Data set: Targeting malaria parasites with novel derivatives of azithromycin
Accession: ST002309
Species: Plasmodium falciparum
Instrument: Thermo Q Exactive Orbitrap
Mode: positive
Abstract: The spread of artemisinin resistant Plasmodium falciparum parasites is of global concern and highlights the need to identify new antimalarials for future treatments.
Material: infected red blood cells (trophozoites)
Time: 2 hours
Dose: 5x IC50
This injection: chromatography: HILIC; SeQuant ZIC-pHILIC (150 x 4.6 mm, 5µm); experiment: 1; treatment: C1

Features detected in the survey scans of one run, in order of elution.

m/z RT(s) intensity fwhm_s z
326.280 1193 2.8e4 11 -
340.804 1194 3.8e4 30 -
177.091 1194 2.9e4 14 -
137.983 1195 3.1e4 9 -
316.192 1195 2.8e4 8 -
529.984 1196 4.8e4 38 -
302.899 1196 3.5e4 8 -
205.069 1196 3.2e4 10 -
277.180 1198 3.6e4 24 -
211.108 1198 2.9e4 11 -
160.097 1199 2.7e4 21 -
404.839 1200 3.3e4 25 -
413.287 1201 1.1e5 109 -
203.107 1201 4.1e4 8 -
351.250 1202 6.9e4 189 -
302.565 1202 5.5e4 33 -
475.325 1202 4.2e4 9 -
162.076 1202 3.5e4 10 -
284.222 1202 3.0e4 6 -
177.055 1202 2.8e4 19 -
285.241 1203 1.2e5 157 -
340.315 1203 4.9e4 45 -
217.068 1203 3.7e4 50 -
340.717 1204 4.6e4 236 -
252.144 1204 3.3e4 11 -
453.429 1204 2.9e4 7 -
173.140 1204 2.7e4 9 -
496.801 1204 2.5e4 9 -
142.948 1205 1.7e5 151 -
164.930 1205 8.7e4 128 -
373.234 1205 7.3e4 163 -
340.191 1205 4.6e4 9 -
462.850 1205 2.6e4 14 -
338.892 1206 2.7e4 5 -
104.071 1207 5.5e4 84 -
285.742 1207 4.8e4 28 -
317.171 1207 4.0e4 46 -
240.925 1208 5.3e4 8 -
206.139 1208 2.9e4 7 -
508.002 1210 8.4e4 110 1
186.912 1210 3.0e4 15 -
340.095 1210 2.6e4 13 -
480.829 1210 2.6e4 10 -
259.176 1212 2.7e4 22 -
128.953 1213 8.3e4 188 -
224.100 1213 3.2e4 4 -
284.879 1213 2.7e4 10 -
174.112 1213 2.5e4 9 -
398.825 1214 2.9e4 8 -
527.811 1214 7.6e4 17 -
198.906 1215 4.0e4 21 -
215.094 1215 2.7e4 13 -
528.062 1217 6.0e4 15 2
453.238 1218 3.5e4 21 -
212.061 1218 3.3e4 20 -
227.138 1218 3.1e4 9 -
340.294 1219 5.0e4 12 -
340.180 1219 4.9e4 10 -
528.314 1219 4.0e4 14 -
714.641 1219 3.4e4 8 -
412.796 1219 2.9e4 8 -
453.221 1219 2.7e4 10 -
1111.434 1220 2.6e4 7 -
714.558 1221 3.6e4 11 -
714.807 1221 3.1e4 11 -
100.039 1221 2.6e4 8 -
571.916 1222 3.7e4 10 -
152.057 1222 3.3e4 9 -
114.055 1222 2.9e4 31 -
659.823 1223 6.9e4 6 -
172.097 1223 2.6e4 11 -
612.838 1224 8.6e4 6 -
413.790 1224 5.9e4 42 -
659.671 1224 5.0e4 9 -
612.622 1224 3.9e4 15 -
604.621 1224 3.3e4 9 -
132.065 1224 2.9e4 29 -
659.745 1224 2.6e4 11 -
714.727 1225 5.7e4 7 -
659.978 1225 5.0e4 11 -
659.902 1225 4.8e4 13 -
612.551 1225 4.2e4 8 2
599.401 1225 3.8e4 15 -
571.784 1225 3.0e4 12 -
571.984 1226 9.8e4 5 -
713.559 1226 3.1e4 6 -
340.804 1226 2.6e4 77 -
340.190 1227 7.3e4 22 -
340.831 1228 3.2e4 6 -
212.129 1228 2.9e4 7 -
382.859 1228 2.6e4 8 -
340.203 1229 4.0e4 63 -
611.766 1229 3.3e4 11 -
312.217 1231 3.9e4 14 -
340.424 1231 2.7e4 6 -
177.958 1235 2.8e4 10 -
444.928 1236 3.4e4 16 -
369.249 1237 1.4e5 15 1
158.913 1237 2.5e4 21 -
185.129 1238 5.7e4 19 -
104.107 1240 2.0e5 29 -
302.899 1241 3.4e4 13 -
212.112 1242 5.4e4 93 -
462.350 1242 3.4e4 24 -
308.568 1244 3.7e4 4 -
351.751 1244 2.8e4 20 -
322.076 1245 7.0e4 8 -
344.058 1245 4.2e4 8 -
340.294 1245 3.9e4 18 -
236.180 1246 3.0e4 11 -
186.912 1246 2.5e4 19 -
444.593 1248 3.1e4 28 -
332.257 1250 3.0e4 5 -
340.338 1253 5.4e4 10 -
342.265 1255 3.7e4 11 -
340.180 1257 5.2e4 10 2
227.132 1257 3.1e4 9 -
291.155 1257 2.6e4 20 -
331.147 1258 8.7e4 28 -
97.991 1258 5.9e4 76 -
340.315 1258 3.4e4 36 -
266.115 1258 2.6e4 13 -
265.111 1261 1.7e5 41 -
310.169 1262 1.2e5 26 -
302.565 1265 3.9e4 7 -
362.789 1266 2.9e4 36 2
174.112 1266 2.6e4 8 -
227.138 1268 3.6e4 4 -
146.165 1270 1.4e5 174 -
175.144 1270 1.3e5 12 1
340.326 1274 3.5e4 5 -
340.182 1275 4.0e4 4 -
298.187 1277 4.1e4 16 -
97.991 1278 6.1e4 5 -
302.565 1278 3.3e4 6 -
204.154 1281 4.5e4 15 -
97.991 1283 6.0e4 7 -
262.897 1288 2.6e4 44 -
340.339 1289 4.3e4 14 2
340.191 1291 3.7e4 13 2
227.138 1291 2.5e4 12 -
252.163 1295 1.2e5 9 2
97.991 1295 6.7e4 8 -
246.181 1296 1.7e5 11 1
162.929 1299 5.7e4 120 -
97.991 1300 5.9e4 5 -
97.991 1310 6.6e4 8 -
217.950 1310 3.3e4 99 -
218.984 1314 3.0e4 66 -
96.957 1314 3.0e4 93 -
155.079 1321 2.5e4 16 -
116.071 1323 2.1e5 15 1
115.087 1324 7.2e4 14 -
97.991 1324 7.1e4 16 -
161.128 1326 3.1e4 13 -
202.922 1335 4.2e4 115 -
123.040 1337 3.0e4 113 -
97.991 1341 6.9e4 6 -
498.402 1341 5.3e4 58 -
97.991 1351 5.7e4 25 -
189.135 1351 5.0e4 20 -
225.052 1358 5.5e4 20 -
147.103 1358 2.6e4 11 -
185.069 1359 6.6e4 16 -
147.093 1359 3.2e4 9 -
358.200 1360 9.6e4 15 -
293.218 1361 1.6e5 10 1
191.077 1361 1.5e5 20 1
315.201 1361 6.3e4 11 1
191.102 1361 5.2e4 13 -
129.102 1361 5.2e4 16 1
267.060 1361 4.5e4 22 -
289.055 1361 3.8e4 22 -
331.165 1361 3.2e4 12 -
209.075 1361 3.0e4 22 -
210.109 1361 2.7e4 10 -
226.086 1362 5.1e4 19 -
148.110 1362 4.2e4 16 -
353.146 1362 3.3e4 12 -
283.037 1363 3.5e4 23 -
244.097 1363 3.2e4 19 -
231.069 1363 3.1e4 22 -
305.019 1363 2.6e4 24 -
289.040 1363 2.5e4 21 -
147.134 1366 2.6e4 16 -
272.233 1367 3.9e4 140 -
97.991 1373 5.4e4 14 -
212.112 1381 3.4e4 39 -
120.966 1382 3.2e4 73 -
97.991 1384 5.6e4 14 -
255.097 1394 3.5e4 35 -
142.939 1398 3.1e4 90 -
97.991 1399 6.2e4 7 -
164.930 1403 3.6e4 122 -
218.984 1405 2.6e4 153 -
217.950 1406 3.7e4 144 -
100.112 1407 3.3e4 8 -
198.906 1410 3.0e4 170 -
97.991 1424 6.6e4 33 -
158.092 1441 2.6e4 32 -
